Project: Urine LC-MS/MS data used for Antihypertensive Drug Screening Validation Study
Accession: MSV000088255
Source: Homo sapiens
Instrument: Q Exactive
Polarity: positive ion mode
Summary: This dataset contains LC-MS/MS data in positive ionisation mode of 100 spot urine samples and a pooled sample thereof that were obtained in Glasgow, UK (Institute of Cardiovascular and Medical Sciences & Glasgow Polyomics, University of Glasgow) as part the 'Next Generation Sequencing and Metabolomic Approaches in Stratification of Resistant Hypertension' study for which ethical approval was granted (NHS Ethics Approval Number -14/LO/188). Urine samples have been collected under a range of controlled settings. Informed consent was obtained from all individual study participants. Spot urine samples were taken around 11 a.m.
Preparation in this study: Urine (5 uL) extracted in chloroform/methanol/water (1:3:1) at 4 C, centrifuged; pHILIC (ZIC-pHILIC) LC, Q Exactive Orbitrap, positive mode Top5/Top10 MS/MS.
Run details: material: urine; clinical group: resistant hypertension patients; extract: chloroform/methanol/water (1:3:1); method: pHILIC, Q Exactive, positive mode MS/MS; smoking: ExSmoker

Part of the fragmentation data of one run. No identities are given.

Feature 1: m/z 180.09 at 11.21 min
+++ (33-100%) at m/z 56.9651 180.0880.
++ (8-33%) at m/z 116.0021 138.0658.
+ (0-8%) at m/z 97.9907 105.0333 134.0123.

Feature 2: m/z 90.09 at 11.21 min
+++ (33-100%) at m/z 72.0810 90.0912.
++ (8-33%) at m/z 70.0650.
+ (0-8%) at m/z 57.0577.

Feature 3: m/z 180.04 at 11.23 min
+++ (33-100%) at m/z 56.9652.
++ (8-33%) at m/z 116.0023 138.0662 97.9910.
+ (0-8%) at m/z 105.0333 156.0778 134.0124 139.0174 56.0497.

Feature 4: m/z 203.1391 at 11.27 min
+++ (33-100%) at m/z 84.0810 203.1379 98.0961.
++ (8-33%) at m/z 143.1184 130.0867 161.1275 70.0650.
+ (0-8%) at m/z 67.0545 56.0498 85.0650.

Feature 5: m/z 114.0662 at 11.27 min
+++ (33-100%) at m/z 114.0656.
++ (8-33%) at m/z 86.0710.
+ (0-8%) at m/z 86.0596 72.0444 104.0811.

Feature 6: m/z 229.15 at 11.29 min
+++ (33-100%) at m/z 70.0654.
++ (8-33%) at m/z 132.0650.
+ (0-8%) at m/z 86.0603 68.0496.

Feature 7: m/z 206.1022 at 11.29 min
+++ (33-100%) at m/z 129.0543.
++ (8-33%) at m/z 111.0442 69.0336 189.0754 171.0645 83.0492 55.0544.
+ (0-8%) at m/z 135.0439 107.0488.

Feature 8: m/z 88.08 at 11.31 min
+++ (33-100%) at m/z 70.0650.
+ (0-8%) at m/z 53.0389 60.0809 71.0605 57.0447 71.0491 71.0685.

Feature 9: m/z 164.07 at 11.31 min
+++ (33-100%) at m/z 100.0240 118.0348 119.0164.
++ (8-33%) at m/z 147.0477 123.0405 141.0511 61.0108.
+ (0-8%) at m/z 73.0104 105.0436 60.0809 102.0919 82.0137 69.0334 138.8388 151.8100 87.0441.

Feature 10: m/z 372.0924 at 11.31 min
+++ (33-100%) at m/z 121.0279.
++ (8-33%) at m/z 196.0618 65.0387.
+ (0-8%) at m/z 85.0285 93.0333.

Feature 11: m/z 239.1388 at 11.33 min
+++ (33-100%) at m/z 84.0809 239.1375 110.0596.
++ (8-33%) at m/z 130.0867.
+ (0-8%) at m/z 56.0497 67.0544 193.1348 149.0712 194.1187 194.0853 165.1391 91.0271 64.9273 155.0636 80.0491 118.0421.

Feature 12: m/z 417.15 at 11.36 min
+++ (33-100%) at m/z 121.0278 196.0594.
++ (8-33%) at m/z 65.0386.
+ (0-8%) at m/z 315.9833.

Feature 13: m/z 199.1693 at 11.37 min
+++ (33-100%) at m/z 69.0700 111.1163.
++ (8-33%) at m/z 55.0548 53.0027.
+ (0-8%) at m/z 83.0858 74.0964 171.0880 71.0492 158.1530.

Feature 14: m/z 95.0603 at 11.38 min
+++ (33-100%) at m/z 95.0608 53.9977 54.0343.
++ (8-33%) at m/z 68.0496.
+ (0-8%) at m/z 55.0632.

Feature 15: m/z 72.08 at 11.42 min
+++ (33-100%) at m/z 72.0810.
++ (8-33%) at m/z 55.0547 57.0578.
+ (0-8%) at m/z 56.0497 53.0389.

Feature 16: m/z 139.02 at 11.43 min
+++ (33-100%) at m/z 56.9652 94.0416.
++ (8-33%) at m/z 66.0467.
+ (0-8%) at m/z 111.0919 111.0553 70.0649 65.0386.

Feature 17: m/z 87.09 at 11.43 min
+++ (33-100%) at m/z 70.0650.
++ (8-33%) at m/z 87.0911.
+ (0-8%) at m/z 53.0389.

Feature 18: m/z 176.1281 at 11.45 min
+++ (33-100%) at m/z 176.1274.
++ (8-33%) at m/z 60.0810 117.0546 116.1068 57.0337.
+ (0-8%) at m/z 55.0544 58.0655 71.0128 99.0437 71.0492 75.0437 146.1122 59.0730 62.9293 163.1030.

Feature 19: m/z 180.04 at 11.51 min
+++ (33-100%) at m/z 56.9651.
++ (8-33%) at m/z 116.0021 97.9910.
+ (0-8%) at m/z 105.0334 134.0124 139.0174.

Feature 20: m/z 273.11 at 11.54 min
+++ (33-100%) at m/z 141.0654.
++ (8-33%) at m/z 95.0601 96.0683.
+ (0-8%) at m/z 130.0501.

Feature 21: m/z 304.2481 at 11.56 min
+++ (33-100%) at m/z 111.1163 69.0700.
++ (8-33%) at m/z 199.1684 55.0548.
+ (0-8%) at m/z 172.0794 53.0027 171.0771 71.0491 96.0683.

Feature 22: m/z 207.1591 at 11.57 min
+++ (33-100%) at m/z 89.0596.
++ (8-33%) at m/z 57.0701 151.0957 55.0546.
+ (0-8%) at m/z 133.0857 97.0284 101.0963 165.1129 53.0026 124.0866 83.0850 144.8192 122.0625 83.0606 73.0649.

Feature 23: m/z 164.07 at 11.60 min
+++ (33-100%) at m/z 100.0241 118.0349.
++ (8-33%) at m/z 123.0403 141.0511.
+ (0-8%) at m/z 82.0137 147.0479 99.9909.

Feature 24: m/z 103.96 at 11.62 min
+++ (33-100%) at m/z 58.0655 86.0603.
++ (8-33%) at m/z 57.0337 62.9819.

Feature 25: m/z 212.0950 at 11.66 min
+++ (33-100%) at m/z 212.0959.
++ (8-33%) at m/z 58.0652 123.0108 72.0806.
+ (0-8%) at m/z 90.0914 168.0680 88.0755 59.0496 53.0023 70.0649.

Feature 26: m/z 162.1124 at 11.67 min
+++ (33-100%) at m/z 162.1119 85.0645 116.1068.
++ (8-33%) at m/z 67.0546 103.0387 60.0812 57.0703 57.0340.
+ (0-8%) at m/z 85.0286 102.0910 98.0961 71.0492 55.0547 58.0651 101.0598 53.0023 126.0917 95.0486.

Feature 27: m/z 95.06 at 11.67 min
+++ (33-100%) at m/z 95.0601 53.9978 54.0343.
++ (8-33%) at m/z 68.0497.
+ (0-8%) at m/z 50.9924.

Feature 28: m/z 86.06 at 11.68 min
+++ (33-100%) at m/z 86.0597 57.0337 69.0444.

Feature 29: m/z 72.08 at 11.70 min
+++ (33-100%) at m/z 72.0810.
++ (8-33%) at m/z 55.0547 57.0578.
+ (0-8%) at m/z 56.0498 53.0389 61.8967.

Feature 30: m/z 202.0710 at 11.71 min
+++ (33-100%) at m/z 127.0393.
++ (8-33%) at m/z 81.0336 109.0288 53.0389 139.0392.
+ (0-8%) at m/z 156.0648 202.0713 160.8816 57.0337 59.9487.

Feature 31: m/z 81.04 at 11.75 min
+++ (33-100%) at m/z 54.0343.
++ (8-33%) at m/z 53.9977.

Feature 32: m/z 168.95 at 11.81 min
+++ (33-100%) at m/z 128.9529.
++ (8-33%) at m/z 100.0757 62.9819.
+ (0-8%) at m/z 123.0547 137.9970 83.1182.

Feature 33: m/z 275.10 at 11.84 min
+++ (33-100%) at m/z 234.0773 144.9928.
++ (8-33%) at m/z 128.9529.
+ (0-8%) at m/z 112.0736 125.0705 168.9454.

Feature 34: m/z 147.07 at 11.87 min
+++ (33-100%) at m/z 123.9647 64.9273.
+ (0-8%) at m/z 105.9540 101.0172 82.9380.

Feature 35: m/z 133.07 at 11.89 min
+++ (33-100%) at m/z 91.0580 90.0554.
++ (8-33%) at m/z 105.0003 109.9488 64.9273.
+ (0-8%) at m/z 88.0588 123.9648 115.0705 58.9951 72.0804 88.0220.

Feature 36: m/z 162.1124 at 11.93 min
+++ (33-100%) at m/z 162.1113.
++ (8-33%) at m/z 103.0386 85.0285 60.0809 101.0597 55.0546 126.0916.
+ (0-8%) at m/z 102.0909 84.0444 103.9493 98.0601.

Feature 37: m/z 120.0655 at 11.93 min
+++ (33-100%) at m/z 74.0602 56.0499.
++ (8-33%) at m/z 102.0548.
+ (0-8%) at m/z 102.0909 120.0664 57.0336 89.9567 75.0172 65.0849.

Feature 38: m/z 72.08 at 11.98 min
+++ (33-100%) at m/z 72.0810.
++ (8-33%) at m/z 55.0547 57.0578.
+ (0-8%) at m/z 56.0497 61.0813.

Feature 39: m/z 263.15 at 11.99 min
+++ (33-100%) at m/z 132.0766.
++ (8-33%) at m/z 90.0548.

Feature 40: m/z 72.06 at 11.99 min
+++ (33-100%) at m/z 55.0547 57.0578.
+ (0-8%) at m/z 56.0497.

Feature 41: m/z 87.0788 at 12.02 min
+++ (33-100%) at m/z 70.0655.
++ (8-33%) at m/z 53.0389.
+ (0-8%) at m/z 65.0725.

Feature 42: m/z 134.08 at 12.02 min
+++ (33-100%) at m/z 92.0587 134.0815.
++ (8-33%) at m/z 91.0583.
+ (0-8%) at m/z 89.0595.

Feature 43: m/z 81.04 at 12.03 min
+++ (33-100%) at m/z 54.0342.
++ (8-33%) at m/z 53.9976.
+ (0-8%) at m/z 60.0579 62.9638.

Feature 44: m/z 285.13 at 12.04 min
+++ (33-100%) at m/z 136.0481 154.0592.
++ (8-33%) at m/z 212.0957 124.0394.
+ (0-8%) at m/z 259.2935 75.0147 61.0356.

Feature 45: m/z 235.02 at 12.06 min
+++ (33-100%) at m/z 193.9976 128.9540 62.9293.
++ (8-33%) at m/z 187.8830 212.0108 114.0668 122.9615.
+ (0-8%) at m/z 217.0138 123.9818.

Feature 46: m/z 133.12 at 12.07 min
+++ (33-100%) at m/z 91.0582 90.0546.
+ (0-8%) at m/z 88.0588 115.0694.

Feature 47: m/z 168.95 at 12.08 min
+++ (33-100%) at m/z 128.9541.
++ (8-33%) at m/z 100.0754 62.9819.
+ (0-8%) at m/z 123.0560 61.9739 131.8379.

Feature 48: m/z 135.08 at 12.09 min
+++ (33-100%) at m/z 93.0622 92.0589.
+ (0-8%) at m/z 76.0143 82.0850 119.8795 100.9221 55.0241 82.0074.

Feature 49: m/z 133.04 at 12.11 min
+++ (33-100%) at m/z 91.0583 90.0548.
+ (0-8%) at m/z 115.0694 88.0588 116.0532.

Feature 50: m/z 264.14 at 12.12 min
+++ (33-100%) at m/z 132.0766 133.0806 90.0548.
++ (8-33%) at m/z 91.0583.
+ (0-8%) at m/z 87.0549.

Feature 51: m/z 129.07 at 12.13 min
+++ (33-100%) at m/z 83.0607.
++ (8-33%) at m/z 56.0498.

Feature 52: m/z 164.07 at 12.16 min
+++ (33-100%) at m/z 100.0242 118.0349.
++ (8-33%) at m/z 123.0405.
+ (0-8%) at m/z 141.0511 82.0138 84.0897.

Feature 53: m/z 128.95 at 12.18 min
+++ (33-100%) at m/z 83.0606.
++ (8-33%) at m/z 56.0498.

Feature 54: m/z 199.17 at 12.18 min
+++ (33-100%) at m/z 69.0700 111.1163.
++ (8-33%) at m/z 55.0547 53.0026.
+ (0-8%) at m/z 71.0492 83.0851.

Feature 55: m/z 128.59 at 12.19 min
+++ (33-100%) at m/z 83.0607.
++ (8-33%) at m/z 56.0498.

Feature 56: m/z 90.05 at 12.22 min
+++ (33-100%) at m/z 72.0811.
++ (8-33%) at m/z 70.0655.
+ (0-8%) at m/z 87.0410 61.0212.

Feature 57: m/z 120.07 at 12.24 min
+++ (33-100%) at m/z 74.0602 56.0499.
++ (8-33%) at m/z 102.0919.

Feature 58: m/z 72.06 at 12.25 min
+++ (33-100%) at m/z 55.0547 57.0578.
+ (0-8%) at m/z 56.0497 53.0389.

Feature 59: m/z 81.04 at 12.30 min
+++ (33-100%) at m/z 54.0341.
++ (8-33%) at m/z 53.9979.

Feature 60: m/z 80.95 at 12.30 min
+++ (33-100%) at m/z 54.0343 53.9979.
++ (8-33%) at m/z 80.9478.

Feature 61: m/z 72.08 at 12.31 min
+++ (33-100%) at m/z 72.0809.
++ (8-33%) at m/z 55.0547 57.0577.
+ (0-8%) at m/z 53.0389 56.0497.

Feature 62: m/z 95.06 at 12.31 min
+++ (33-100%) at m/z 53.9977 95.0600 54.0342.
+ (0-8%) at m/z 68.0496.

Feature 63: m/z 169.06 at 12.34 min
+++ (33-100%) at m/z 128.9541.
++ (8-33%) at m/z 100.0754 151.0482 169.0579.
+ (0-8%) at m/z 62.9819 152.0320 121.0949 155.8486 139.0423 60.0368.

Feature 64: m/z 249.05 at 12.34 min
+++ (33-100%) at m/z 203.0494 100.0211 58.9951 128.9528 116.0164.
++ (8-33%) at m/z 146.0267 191.0414 249.0533.
+ (0-8%) at m/z 162.0237 157.0439 56.0497 193.9597 91.0543 61.0587 62.9819.

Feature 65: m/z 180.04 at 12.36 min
+++ (33-100%) at m/z 56.9652.
++ (8-33%) at m/z 116.0023 97.9912.
+ (0-8%) at m/z 105.0334 80.9479 134.0124 74.9753.

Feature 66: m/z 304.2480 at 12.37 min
+++ (33-100%) at m/z 111.1163 69.0700.
++ (8-33%) at m/z 199.1681 55.0547.
+ (0-8%) at m/z 53.0027 83.0850 71.0491.

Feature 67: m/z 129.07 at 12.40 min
+++ (33-100%) at m/z 83.0606.
++ (8-33%) at m/z 56.0498.
+ (0-8%) at m/z 62.9819.

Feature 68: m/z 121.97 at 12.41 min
+++ (33-100%) at m/z 80.9479.
++ (8-33%) at m/z 95.0600.
+ (0-8%) at m/z 95.9987.

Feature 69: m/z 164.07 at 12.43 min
+++ (33-100%) at m/z 100.0241 118.0346.
++ (8-33%) at m/z 123.0404 62.9819 141.0511.
+ (0-8%) at m/z 94.0415.

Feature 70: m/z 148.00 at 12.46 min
+++ (33-100%) at m/z 62.9819.
++ (8-33%) at m/z 85.0478 131.0532.
+ (0-8%) at m/z 84.0444 94.0415 64.9273 85.0650 125.0055 124.9684 81.0336 114.1165 63.9967 119.8670.

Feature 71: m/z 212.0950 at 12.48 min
+++ (33-100%) at m/z 212.0959.
++ (8-33%) at m/z 58.0653 72.0807 123.0110.
+ (0-8%) at m/z 90.0915 168.0682 88.0755 59.0494 53.0023 141.0211 70.0649 86.0960 148.9143.

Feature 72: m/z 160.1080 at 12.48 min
+++ (33-100%) at m/z 160.1083 100.0756 101.0599 55.0544.
++ (8-33%) at m/z 60.0559 56.0500 72.0811.
+ (0-8%) at m/z 59.0494 83.0492 82.0653 118.0860 125.0706 53.0389 143.0829 127.9642 89.0755.

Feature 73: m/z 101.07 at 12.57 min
+++ (33-100%) at m/z 59.0606.
++ (8-33%) at m/z 60.0447.
+ (0-8%) at m/z 101.0713.

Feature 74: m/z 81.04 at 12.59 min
+++ (33-100%) at m/z 54.0343 53.9978.
